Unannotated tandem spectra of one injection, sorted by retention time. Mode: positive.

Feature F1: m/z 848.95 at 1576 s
397.4317=47
439.2458=70
455.3152=98
464.9515=44
487.2425=100
550.1973=41
585.5805=43
612.9277=56
701.4233=43
713.4070=49
721.9164=73
767.6293=71
780.1035=42
830.5829=59

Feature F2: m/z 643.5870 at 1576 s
310.9026=16
361.0900=19
371.9900=17
483.1623=22
519.2256=44
581.2886=42
582.5344=21
597.0887=29
599.2814=38
607.3280=22
615.2435=22
624.9694=100
625.6074=19
626.3196=65

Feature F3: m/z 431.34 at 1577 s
362.4220=5
384.9452=5
387.0998=7
388.1729=8
389.2026=5
395.2143=6
403.2635=5
413.2238=100
414.2198=17

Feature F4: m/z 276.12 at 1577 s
203.2313=13
205.1630=15
206.0976=15
216.1029=22
217.1552=16
220.2174=11
230.1641=32
232.0366=13
233.2319=12
244.1516=10
248.1481=23
257.2516=22
258.0891=100
259.1224=25

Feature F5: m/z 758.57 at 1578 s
304.1761=52
354.0974=100
406.3945=59
455.9586=52
460.2116=84
598.2159=63
673.4155=50
698.2063=81
699.2446=67
700.8111=51
712.6973=66
714.3423=98
740.0973=74
741.3016=57

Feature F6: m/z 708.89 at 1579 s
378.1557=24
388.1904=47
407.1645=35
409.0929=25
540.1472=41
547.5157=27
589.4161=25
647.2656=35
653.4719=22
663.4159=53
665.2238=24
673.1734=31
690.2192=90
691.1157=100

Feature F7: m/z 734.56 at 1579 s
319.3382=36
333.3471=33
385.3334=37
396.1689=32
479.1366=33
510.1860=66
535.3536=31
536.4777=38
654.0688=62
670.4742=62
690.6287=100
706.1121=58
716.2616=94
717.2843=44

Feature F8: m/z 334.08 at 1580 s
271.1161=13
272.0521=27
273.1790=16
287.1096=20
288.1639=35
289.0997=26
290.0506=33
304.9554=18
306.1123=27
315.0855=51
316.1140=100

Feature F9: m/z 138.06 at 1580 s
95.1221=7
95.9804=100
97.0456=44
120.0772=9
121.1545=27

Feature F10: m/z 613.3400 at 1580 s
295.0851=14
312.9875=13
430.3402=12
485.1230=20
552.4244=19
563.3616=12
569.2376=47
570.1533=29
577.3265=17
578.3731=12
584.4675=19
595.1561=100
596.0820=16
604.5886=16

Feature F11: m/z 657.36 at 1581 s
369.2165=46
437.0541=24
468.1382=23
479.1473=19
481.1348=24
514.3049=33
522.2982=19
577.3000=40
589.1464=24
599.0307=28
613.3755=53
638.5395=32
639.1393=100
640.0876=95

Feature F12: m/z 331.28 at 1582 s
274.1196=6
285.0599=4
287.2148=5
288.1247=9
303.3388=4
313.2504=100
314.2317=10

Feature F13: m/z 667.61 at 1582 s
325.2697=44
349.3265=23
392.1730=31
403.3930=25
415.0794=28
504.2870=20
540.0735=21
608.3845=40
624.1724=44
632.2385=37
639.3977=22
648.7926=37
649.4211=100
650.2834=31

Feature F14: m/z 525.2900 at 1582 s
204.1557=11
253.0576=13
255.1253=10
350.3747=12
439.2892=14
443.3730=12
451.1326=20
465.4299=18
479.2289=35
481.2545=55
483.3100=11
497.3461=20
507.1725=100
508.1577=77

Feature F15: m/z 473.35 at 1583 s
391.3263=6
397.2913=5
399.2105=4
413.2924=100
414.0556=5
427.0996=10
428.9235=6
429.5190=7
431.1731=92
437.0693=4
445.1636=5
455.2549=59
456.2091=21

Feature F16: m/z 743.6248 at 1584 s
352.1682=8
367.3723=18
373.0058=13
427.0996=9
539.2737=18
577.2484=8
615.1210=13
663.2139=12
674.9730=14
683.2516=11
699.3145=13
715.3886=13
725.3110=100
726.1152=9

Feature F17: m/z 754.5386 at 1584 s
343.1422=8
354.3167=4
398.2188=4
467.2687=4
571.4694=22
609.2794=6
671.4403=6
695.3036=100
696.2739=8
708.2781=5
736.2538=11
737.3968=4

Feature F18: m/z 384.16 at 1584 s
132.1440=7
258.3167=7
313.2063=9
322.1527=13
324.8376=8
326.1664=25
338.1816=16
339.0009=12
340.2361=30
342.3534=14
354.0731=8
356.1578=27
366.1785=100
367.2626=27

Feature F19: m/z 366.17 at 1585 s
204.0773=18
305.1572=11
307.3505=12
320.1531=13
322.1185=11
323.0533=14
324.1803=12
337.1736=16
338.1810=25
339.3958=10
347.2107=61
348.0872=100
349.1631=41
352.2582=16

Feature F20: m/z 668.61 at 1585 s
419.3135=23
516.3354=19
522.1160=27
541.1747=22
588.9503=21
596.1125=18
608.1783=42
610.0754=17
623.3734=33
624.4262=22
625.2026=41
640.3866=19
650.1731=100
651.0342=49

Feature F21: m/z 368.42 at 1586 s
243.0773=10
308.2454=13
309.2373=11
322.1170=26
323.3551=12
324.2258=17
325.1736=17
326.2930=13
332.1277=11
340.0980=15
350.2121=100
351.1795=83
352.2377=9
353.1993=14

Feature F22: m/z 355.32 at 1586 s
266.9609=6
295.1968=12
296.2924=11
297.2019=4
310.0887=5
311.1538=9
313.2182=100
314.2090=92
327.1738=5
328.0248=6
331.0245=17
332.0353=27
337.1056=36
338.0981=28

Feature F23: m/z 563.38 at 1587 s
375.0723=29
389.2495=67
403.1553=36
419.2947=33
491.3948=38
501.5000=37
505.0800=29
519.0461=55
519.6248=29
527.1147=30
535.2469=36
544.4121=67
545.1160=100
545.9434=59

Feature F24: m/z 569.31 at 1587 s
408.7729=3
473.3622=5
501.1694=3
507.2240=7
523.0818=5
525.2126=4
526.2917=3
537.0275=3
539.1448=5
551.1168=23
551.9265=7
552.4504=5
554.1896=3
569.3171=100

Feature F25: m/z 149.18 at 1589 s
80.9788=39
101.9694=9
105.9703=6
106.9336=100
121.0120=49
130.9249=28
133.1284=22
134.0518=21

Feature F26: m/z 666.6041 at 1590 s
495.1423=26
502.2214=20
602.4095=30
607.1752=48
609.4797=21
620.3074=25
621.1665=21
622.5270=30
623.3102=58
625.0045=24
634.7806=24
638.2349=23
647.7250=29
648.3868=100

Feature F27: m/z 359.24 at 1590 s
213.2119=13
298.2072=15
300.0527=14
301.2110=13
313.1091=13
314.2206=27
315.1606=35
323.2036=14
331.1920=24
332.1104=21
340.2419=41
341.0966=100
342.1533=81
343.2177=15

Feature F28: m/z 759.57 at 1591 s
431.2624=72
439.1361=76
493.1365=65
499.2602=46
528.0452=43
581.2619=46
595.3237=46
613.3326=58
656.1763=81
699.1592=100
701.3644=47
714.3745=51
715.5042=73
741.1674=100

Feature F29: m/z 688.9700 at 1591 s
307.1619=17
441.9382=16
449.3855=15
499.7568=16
534.5800=24
607.2047=18
608.9610=20
628.6934=15
644.5405=16
652.3425=29
653.2366=16
669.2586=17
670.2010=50
671.3098=100

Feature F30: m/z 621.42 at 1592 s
332.9804=22
429.3638=15
483.1808=15
513.2301=18
545.5695=24
553.2542=23
563.5151=23
574.6037=21
576.3371=14
577.1965=28
578.5391=24
586.2258=15
603.2043=100
604.4479=90

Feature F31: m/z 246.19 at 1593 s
162.1475=13
174.0655=12
186.0327=14
187.0073=13
188.1125=22
189.9116=18
201.1625=18
201.8630=12
203.0641=23
204.0191=28
218.1060=24
228.1125=100
229.2505=14
231.0648=21

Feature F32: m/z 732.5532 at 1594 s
231.2574=18
333.2436=16
398.7462=18
420.2857=18
456.9844=17
476.2489=30
496.3359=26
537.3101=24
653.3370=17
665.1732=34
669.1970=17
695.9847=21
714.2952=100
714.9992=25

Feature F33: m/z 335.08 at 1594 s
274.2861=11
276.2397=11
288.1769=13
288.9612=29
290.1034=16
291.1790=14
293.0944=13
298.1389=10
299.1411=10
306.1296=14
307.1093=19
316.2003=64
317.1042=100
318.1489=28

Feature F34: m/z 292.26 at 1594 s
219.1233=100
233.1429=7
246.1570=9
247.0755=9
248.0184=7
249.1280=6
250.1350=5
264.1639=9
274.1258=37
275.1047=12

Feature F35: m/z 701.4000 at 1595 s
373.2370=4
428.3512=2
446.3679=3
451.1059=3
498.2125=4
525.2338=3
569.4016=3
588.6277=3
632.8309=2
656.3576=4
657.3881=3
682.8199=5
683.4550=19
701.3931=100

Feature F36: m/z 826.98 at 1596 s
305.9936=17
359.0403=25
407.1422=27
464.8043=20
476.3326=17
491.4273=18
539.2299=24
641.3033=35
653.1384=17
716.9658=22
764.9635=29
808.4114=30
809.2776=100
818.3237=16

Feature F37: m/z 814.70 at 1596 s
286.1632=33
394.1646=42
438.2875=31
465.0401=19
475.1979=41
491.1191=19
532.1968=19
547.9958=24
601.4681=29
732.6348=35
754.6623=100
782.1450=20
785.0168=26
796.0563=34

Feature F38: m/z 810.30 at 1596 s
323.0619=45
440.9814=49
485.6747=39
492.4045=50
502.3163=32
507.1600=33
544.2164=46
628.2181=37
635.7408=43
663.9744=39
741.5591=37
751.7634=100
766.4493=54
793.5118=48

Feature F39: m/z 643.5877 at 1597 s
247.0835=11
357.0658=19
401.1994=10
536.2222=10
561.7488=13
581.4424=10
582.4133=12
585.1009=15
599.2707=13
607.3114=20
611.2262=32
615.2473=24
625.3357=100
626.0563=15

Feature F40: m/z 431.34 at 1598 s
371.3337=4
387.0906=10
388.1440=9
389.1758=5
395.0665=8
403.1344=4
413.2151=100
414.1454=14

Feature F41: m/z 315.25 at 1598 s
185.0441=14
187.0972=5
241.0240=100
256.1941=6
259.1741=15
269.2490=20
270.1884=13
271.2302=13
272.1730=12
273.0802=12
283.0761=13
286.9828=15
297.1259=61
298.2386=18

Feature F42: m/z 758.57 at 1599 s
442.2831=11
451.2458=14
466.3408=20
529.2620=11
545.5237=16
639.4164=14
681.4525=12
697.1544=12
699.3092=12
701.1860=14
711.9389=12
712.4551=16
740.3229=100
741.0110=41

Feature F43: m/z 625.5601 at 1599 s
334.7469=11
373.1671=100
391.2589=17
414.1597=13
461.1139=9
480.1691=11
551.6406=35
566.8505=20
581.2095=20
583.4644=10
596.3151=9
597.0743=9
607.2025=76
608.1082=28

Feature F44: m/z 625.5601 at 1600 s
271.2720=23
325.2611=24
373.2947=52
374.1151=94
551.4490=31
552.6295=35
566.3297=24
569.3208=41
570.1107=32
582.2827=62
583.2527=23
591.3538=52
608.1526=100
609.5027=51

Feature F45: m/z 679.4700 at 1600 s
478.3710=18
520.1185=16
537.1631=14
551.1264=41
555.5125=15
620.1463=30
621.3171=15
622.0479=14
633.0263=25
634.8460=24
642.8760=11
643.4701=22
661.2945=100
662.1436=18

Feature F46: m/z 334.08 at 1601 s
271.0912=22
272.1327=26
287.0702=24
288.1451=36
289.1508=27
305.1311=47
306.2632=48
315.1750=75
316.1275=100

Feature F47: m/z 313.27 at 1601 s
94.9876=29
109.0216=45
123.0604=25
239.0882=18
254.0608=15
257.2014=84
267.0431=18
268.0858=14
269.1071=21
271.1072=18
285.0660=19
286.1899=14
295.1068=100
296.1566=45

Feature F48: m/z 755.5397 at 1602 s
355.2406=18
431.0866=26
467.1792=19
472.1359=21
571.3607=16
572.3463=59
695.6470=63
696.3468=100
711.1624=15
712.3771=22
716.4720=16
718.8765=39
737.2213=35
738.2541=15

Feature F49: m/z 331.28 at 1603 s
313.1984=100
314.2173=5
331.2848=19

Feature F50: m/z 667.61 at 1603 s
363.7201=17
399.2345=18
455.1771=19
537.1288=15
565.2683=16
587.3248=19
607.3326=18
622.1349=18
623.3145=42
624.3419=26
635.3256=16
640.3635=19
649.3034=100
650.3264=44

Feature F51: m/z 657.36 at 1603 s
369.0880=30
393.1753=27
456.0429=28
525.2618=57
543.3088=23
593.3683=28
597.0208=25
611.2641=45
612.3073=33
613.3239=37
621.6545=25
638.8463=93
639.3482=100
640.2512=57

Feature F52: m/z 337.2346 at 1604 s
265.1840=9
277.2170=15
278.2650=17
291.1467=27
292.2310=22
293.2475=22
294.3265=17
295.2912=22
301.1228=10
306.3312=8
309.0937=17
318.1364=30
319.0748=100
320.1152=31

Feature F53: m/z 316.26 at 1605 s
185.0179=13
186.0491=11
241.0580=33
242.0827=100
259.9741=12
298.1622=4

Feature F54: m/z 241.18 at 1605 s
167.1859=5
185.0186=100
213.1126=7
223.0680=16

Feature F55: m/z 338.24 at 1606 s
279.1055=8
281.0214=9
282.2151=14
292.1743=14
293.1212=8
294.2448=22
295.2203=12
296.2978=15
302.1337=12
310.1652=18
319.2590=8
320.1252=100
321.2477=37
324.2045=12

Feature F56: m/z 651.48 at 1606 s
280.1064=10
313.3365=11
337.1433=100
490.4033=12
554.0079=8
569.1255=9
591.2532=15
593.2757=31
605.0355=15
605.9229=9
607.4907=20
615.1630=12
633.1722=92
634.2358=17

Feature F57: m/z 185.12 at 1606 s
80.9230=4
120.9276=41
130.9557=5
139.0116=100
149.0093=25
157.0248=11
167.0829=22

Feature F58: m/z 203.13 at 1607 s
146.9871=7
159.0419=6
160.0154=6
161.0574=6
174.1109=4
174.9449=24
184.9867=100
186.0173=12
188.0816=12

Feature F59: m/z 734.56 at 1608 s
257.1346=33
312.2064=38
320.8915=29
365.7836=51
370.1355=39
417.1498=51
470.1474=50
484.3059=40
517.0551=41
620.4645=30
679.6611=54
690.4526=100
702.4688=42
716.1332=79

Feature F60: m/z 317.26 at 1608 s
184.9823=8
186.0957=12
187.1163=10
241.0555=13
242.1181=38
243.0659=100
257.1732=5
261.1151=13
271.2503=4
272.1557=4
289.1111=9
299.0791=28
300.0572=10

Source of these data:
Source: Ircinia campana
Acquired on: 7T LTQ FT Ultra, Thermo Fisher Scientific
Method: reverse phase LC, positive ESI, FT-ICR
Setting: near-shore hard bottom reef
Treatment: exhalent seawater
Material: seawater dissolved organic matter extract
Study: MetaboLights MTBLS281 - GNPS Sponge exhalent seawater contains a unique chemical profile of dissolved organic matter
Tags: Coral reef sea water
MassIVE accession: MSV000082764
